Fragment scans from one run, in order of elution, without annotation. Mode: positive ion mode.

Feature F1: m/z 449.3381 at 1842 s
mz[431.3013] = 999
mz[393.1671] = 252
mz[432.1655] = 188
mz[405.3189] = 140
mz[391.3463] = 130
mz[389.2487] = 115
mz[407.1595] = 103
mz[364.9901] = 96
mz[267.1602] = 93
mz[413.3740] = 87
mz[143.0424] = 83
mz[363.4448] = 76
mz[329.1726] = 73
mz[419.4020] = 70
mz[345.2863] = 67
mz[433.0126] = 65
mz[417.7096] = 61
mz[337.3239] = 61
mz[406.2592] = 56
mz[357.2767] = 55
mz[341.2771] = 50
mz[393.9851] = 49
mz[408.2594] = 47
mz[317.3874] = 40
mz[177.1902] = 38
mz[434.0925] = 37
mz[324.8456] = 37
mz[346.9235] = 36
mz[435.1264] = 36
mz[421.4328] = 33
mz[286.2077] = 31
mz[371.4468] = 30
mz[333.3784] = 29
mz[169.0832] = 29
mz[311.2596] = 28
mz[135.0581] = 28

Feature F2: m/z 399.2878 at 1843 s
mz[299.1230] = 999
mz[279.2156] = 974
mz[381.2451] = 135
mz[199.0793] = 130
mz[143.0096] = 100
mz[255.2125] = 93
mz[299.9248] = 38
mz[295.1833] = 35
mz[321.0722] = 32
mz[339.1060] = 32
mz[355.0812] = 27
mz[311.0333] = 27
mz[273.3057] = 25
mz[343.1953] = 22
mz[325.1902] = 20

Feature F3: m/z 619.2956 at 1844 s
mz[589.3065] = 999
mz[563.2346] = 722
mz[417.2165] = 126
mz[507.2752] = 108
mz[361.1382] = 76
mz[473.3750] = 69
mz[533.3571] = 40
mz[601.4094] = 33

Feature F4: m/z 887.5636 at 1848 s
mz[800.6062] = 999
mz[869.4810] = 945
mz[627.5665] = 940
mz[831.4591] = 856
mz[851.3456] = 552
mz[802.1943] = 550
mz[287.0355] = 528
mz[623.4330] = 388
mz[870.3792] = 379
mz[828.5642] = 349
mz[766.4244] = 336
mz[830.5698] = 317
mz[845.0305] = 258
mz[860.3785] = 229
mz[646.5239] = 195
mz[767.1987] = 186
mz[855.1587] = 177
mz[184.1028] = 174
mz[583.3833] = 173
mz[857.7097] = 171
mz[622.5397] = 163
mz[504.3485] = 160
mz[702.5205] = 159
mz[713.7246] = 152
mz[620.2625] = 150
mz[613.1821] = 144
mz[737.5156] = 144
mz[384.2715] = 140
mz[516.0792] = 135
mz[669.6470] = 134
mz[755.3604] = 131
mz[626.5754] = 129
mz[663.4069] = 123
mz[789.2355] = 122
mz[843.3379] = 119
mz[656.5496] = 118

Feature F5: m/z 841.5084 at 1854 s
mz[782.5062] = 999
mz[823.5028] = 868
mz[656.5775] = 761
mz[557.2815] = 734
mz[756.6295] = 708
mz[705.2633] = 642
mz[783.5671] = 562
mz[754.5925] = 532
mz[824.3689] = 403
mz[809.1554] = 364
mz[743.7067] = 361
mz[781.4102] = 335
mz[581.6224] = 334
mz[634.6128] = 314
mz[785.2911] = 285
mz[798.3564] = 243
mz[737.9789] = 230
mz[700.0930] = 226
mz[559.2755] = 226
mz[623.4434] = 221
mz[545.3114] = 208
mz[723.5278] = 202
mz[437.2551] = 190
mz[657.4077] = 183
mz[569.3707] = 172
mz[655.3075] = 166
mz[618.5889] = 162
mz[589.5475] = 154
mz[668.5715] = 152
mz[797.3087] = 141
mz[751.5491] = 136
mz[316.1409] = 133
mz[237.9300] = 127
mz[755.6046] = 121
mz[407.3712] = 119
mz[815.1362] = 111

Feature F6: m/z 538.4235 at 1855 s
mz[538.4189] = 999
mz[521.1450] = 722
mz[477.2579] = 437
mz[520.4941] = 195
mz[505.0854] = 184
mz[478.1611] = 181
mz[479.0160] = 154
mz[167.9144] = 135
mz[280.9515] = 58
mz[495.1800] = 52
mz[419.8986] = 52
mz[460.2842] = 41
mz[283.0131] = 38
mz[476.5657] = 34
mz[282.1006] = 32
mz[522.1125] = 27
mz[519.5611] = 20
mz[397.7741] = 19
mz[453.9629] = 19
mz[496.5176] = 19
mz[506.2521] = 17
mz[502.4025] = 17
mz[355.1784] = 16
mz[417.3142] = 16
mz[480.0165] = 15
mz[453.1758] = 15
mz[370.3666] = 15

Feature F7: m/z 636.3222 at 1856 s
mz[184.0731] = 999
mz[538.3226] = 127
mz[473.2969] = 83
mz[516.3393] = 81
mz[133.0853] = 51
mz[262.0428] = 39
mz[106.8897] = 39
mz[437.3396] = 37
mz[97.0824] = 33
mz[207.1315] = 33
mz[351.8065] = 33
mz[131.0371] = 32
mz[591.6424] = 32
mz[294.7449] = 31
mz[420.3343] = 31
mz[114.9794] = 30
mz[157.9724] = 28

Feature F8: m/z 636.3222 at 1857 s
mz[551.1688] = 999
mz[619.4272] = 560
mz[617.8869] = 547
mz[575.3104] = 454
mz[464.1584] = 453
mz[516.3270] = 417
mz[538.3309] = 337
mz[591.4078] = 331
mz[618.8096] = 300
mz[598.1701] = 299
mz[627.5526] = 267
mz[330.0432] = 266
mz[606.8348] = 244
mz[184.1107] = 242
mz[531.2917] = 212
mz[482.2363] = 205
mz[600.6765] = 201
mz[501.9088] = 201
mz[518.3271] = 199
mz[429.3218] = 187
mz[347.2793] = 182
mz[331.0966] = 176
mz[592.3571] = 173
mz[572.7021] = 160
mz[576.3318] = 159
mz[340.2553] = 153
mz[568.1923] = 151
mz[299.2494] = 149
mz[601.3395] = 149
mz[604.9616] = 145
mz[491.3553] = 140
mz[322.9386] = 136
mz[589.4742] = 132
mz[378.1075] = 124
mz[609.2042] = 121
mz[549.5492] = 119

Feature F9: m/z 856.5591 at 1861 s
mz[856.5521] = 999
mz[769.5044] = 767
mz[184.0078] = 314
mz[797.5425] = 115
mz[572.3559] = 96
mz[838.6345] = 86
mz[771.4673] = 84
mz[796.8696] = 80
mz[638.4322] = 73
mz[810.6688] = 69
mz[838.0217] = 47
mz[824.5062] = 45
mz[768.3888] = 44
mz[812.3378] = 41
mz[546.4333] = 39
mz[449.4375] = 39
mz[671.4381] = 37
mz[818.8467] = 34
mz[770.4705] = 33
mz[839.2997] = 31
mz[737.2211] = 29
mz[472.0993] = 29
mz[796.0142] = 29
mz[799.4551] = 28
mz[754.3738] = 27
mz[550.1957] = 26
mz[778.0293] = 26
mz[814.3848] = 25
mz[723.0078] = 25
mz[847.3070] = 24
mz[612.3606] = 23
mz[588.4661] = 22
mz[606.6353] = 22
mz[734.3480] = 21
mz[708.2924] = 21
mz[766.3534] = 21

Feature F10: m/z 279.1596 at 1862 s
mz[167.0516] = 999
mz[261.1618] = 945
mz[205.2437] = 631
mz[149.0911] = 504
mz[237.1869] = 387
mz[250.9638] = 349
mz[218.9590] = 286
mz[118.9238] = 257
mz[155.0789] = 239
mz[172.0405] = 238
mz[243.0115] = 215
mz[221.0742] = 210
mz[233.1685] = 195
mz[261.9219] = 184
mz[196.9955] = 163
mz[137.1384] = 139
mz[191.1867] = 117
mz[189.2128] = 115
mz[203.1567] = 103
mz[235.9885] = 100

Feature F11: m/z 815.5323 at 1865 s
mz[505.3614] = 999
mz[797.5907] = 476
mz[431.2460] = 371
mz[184.0445] = 326
mz[756.6160] = 239
mz[798.5039] = 210
mz[757.6108] = 203
mz[630.3675] = 203
mz[755.5742] = 181
mz[716.4335] = 138
mz[477.2599] = 133
mz[582.5876] = 111
mz[771.0735] = 110
mz[727.9703] = 97
mz[406.6943] = 97
mz[730.8751] = 90
mz[806.9335] = 89
mz[596.1788] = 86
mz[717.6350] = 85
mz[219.0870] = 77
mz[674.5692] = 76
mz[784.7295] = 71
mz[547.3196] = 69
mz[643.5416] = 67
mz[695.3553] = 66
mz[701.6058] = 60
mz[707.1125] = 57
mz[556.1461] = 56
mz[333.3921] = 54
mz[783.4550] = 53
mz[612.2991] = 52
mz[801.4149] = 47
mz[682.8492] = 45
mz[800.3906] = 45
mz[543.4319] = 42
mz[444.8769] = 41

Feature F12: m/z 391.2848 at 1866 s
mz[279.0925] = 999
mz[148.9679] = 879
mz[260.9901] = 335
mz[113.0924] = 262
mz[166.9567] = 183
mz[71.0641] = 68
mz[232.9937] = 46

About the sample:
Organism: Homo sapiens
Mass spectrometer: LTQ Orbitrap Velos
Preparation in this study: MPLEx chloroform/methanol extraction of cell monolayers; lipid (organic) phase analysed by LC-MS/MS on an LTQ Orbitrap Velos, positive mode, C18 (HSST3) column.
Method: lipidomics LC-MS/MS, positive mode, C18 column, LTQ Orbitrap Velos
Treatment: mock infection
Strain: Calu-3
Extract: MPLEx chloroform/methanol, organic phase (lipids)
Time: 0 h
Material: cultured lung cells, lipid extract
Data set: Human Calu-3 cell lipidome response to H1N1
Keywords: omics, lipidomics, H7N9
